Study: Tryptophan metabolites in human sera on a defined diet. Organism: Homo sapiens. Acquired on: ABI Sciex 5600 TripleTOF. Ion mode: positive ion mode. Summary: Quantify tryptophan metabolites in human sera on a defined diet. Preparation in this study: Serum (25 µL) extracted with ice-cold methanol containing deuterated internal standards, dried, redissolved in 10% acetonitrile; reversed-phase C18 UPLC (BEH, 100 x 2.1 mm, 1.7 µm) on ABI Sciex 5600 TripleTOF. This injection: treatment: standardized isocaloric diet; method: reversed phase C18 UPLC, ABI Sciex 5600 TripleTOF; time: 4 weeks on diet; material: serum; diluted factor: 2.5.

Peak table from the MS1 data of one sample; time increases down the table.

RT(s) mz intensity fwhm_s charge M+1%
19 225.280 7.0e2 9 1 20
19 129.081 6.9e2 11 - -
39 110.018 2.7e3 9 - -
39 82.019 8.4e2 9 - -
39 53.021 7.5e2 7 - -
44 175.136 6.0e3 23 1 10
44 191.096 1.7e3 21 - -
44 130.098 1.3e3 11 - -
44 147.126 1.0e3 11 - -
44 200.061 9.2e2 16 1 13
44 170.109 8.2e2 16 - -
44 197.121 7.5e2 21 - -
46 104.115 1.2e3 12 - -
48 226.975 4.6e4 16 1 5
48 174.955 1.4e3 14 1 4
51 158.979 2.5e4 16 1 3
51 90.984 1.0e4 16 1 1
51 327.089 1.9e3 14 - -
51 463.080 7.6e2 14 - -
53 362.968 2.3e4 14 - -
53 242.952 6.7e3 12 - -
53 219.106 2.6e3 16 - -
53 106.959 1.3e3 14 - -
58 203.072 1.2e5 7 - -
58 162.127 4.4e4 9 - -
58 140.080 4.1e4 9 - -
58 114.075 1.5e4 11 - -
58 104.115 6.1e3 9 - -
58 136.060 3.6e3 11 - -
58 152.046 2.1e3 11 - -
58 138.066 1.3e3 7 - -
58 219.049 7.6e2 7 - -
60 144.115 2.1e4 7 - -
60 116.080 1.4e4 7 - -
60 61.043 1.1e4 7 - -
60 166.099 5.6e3 7 - -
60 276.149 5.3e3 7 - -
60 70.069 4.0e3 7 - -
60 245.101 3.7e3 16 1 22
60 365.147 2.9e3 9 - -
60 325.149 2.0e3 7 - -
60 294.036 1.9e3 7 1 20
60 414.093 1.4e3 7 - -
60 163.076 8.4e2 11 - -
60 223.116 7.5e2 11 - -
62 72.085 9.4e3 7 - -
65 187.076 7.8e2 14 - -
67 229.179 2.1e3 21 - -
67 241.180 9.6e2 9 1 25
67 60.048 8.9e2 14 - -
69 169.052 4.4e4 7 - -
69 79.026 4.2e4 7 - -
69 262.157 6.3e3 7 - -
69 185.049 5.5e3 7 - -
69 142.037 4.3e3 7 - -
69 130.097 3.3e3 9 1 8
69 104.061 3.2e3 7 - -
69 84.087 8.1e2 7 - -
71 64.002 5.2e3 9 - -
74 123.055 3.4e3 7 - -
74 147.058 3.2e3 12 - -
74 148.058 9.0e2 11 - -
74 230.181 6.5e2 9 - -
76 86.103 8.2e3 18 - -
76 234.007 1.6e3 14 - -
88 132.114 7.1e3 25 - -
88 291.102 1.5e3 11 1 14
90 137.058 2.5e3 25 - -
90 269.117 9.6e2 14 1 25
94 130.061 1.9e3 16 - -
104 276.174 1.7e3 16 1 21
104 294.188 1.6e3 16 1 20
106 86.066 2.0e3 9 1 6
106 153.080 2.0e3 14 1 13
108 129.080 8.3e2 30 - -
115 232.178 2.7e3 7 - -
129 192.084 8.2e2 9 - -
129 209.113 7.9e2 9 - -
136 262.042 9.4e2 9 - -
136 234.043 8.0e2 9 - -
140 166.101 9.6e4 9 1 11
140 120.090 9.3e4 9 1 13
140 103.062 7.6e3 9 - -
140 149.073 3.6e3 9 1 10
140 131.061 3.3e3 9 - -
140 107.057 1.6e3 9 - -
140 188.086 8.7e2 9 - -
150 167.072 1.2e3 7 - -
150 247.155 9.3e2 9 - -
152 262.066 1.9e3 7 - -
152 112.965 8.4e2 48 - -
152 186.077 7.5e2 25 - -
159 158.976 1.6e3 44 1 10
159 117.945 6.9e2 30 - -
163 328.176 1.1e3 9 1 20
166 100.084 1.8e3 12 - -
173 87.087 2.8e3 9 - -
182 188.089 1.1e5 7 1 0
182 205.118 5.1e4 7 - -
182 189.093 2.3e4 12 - -
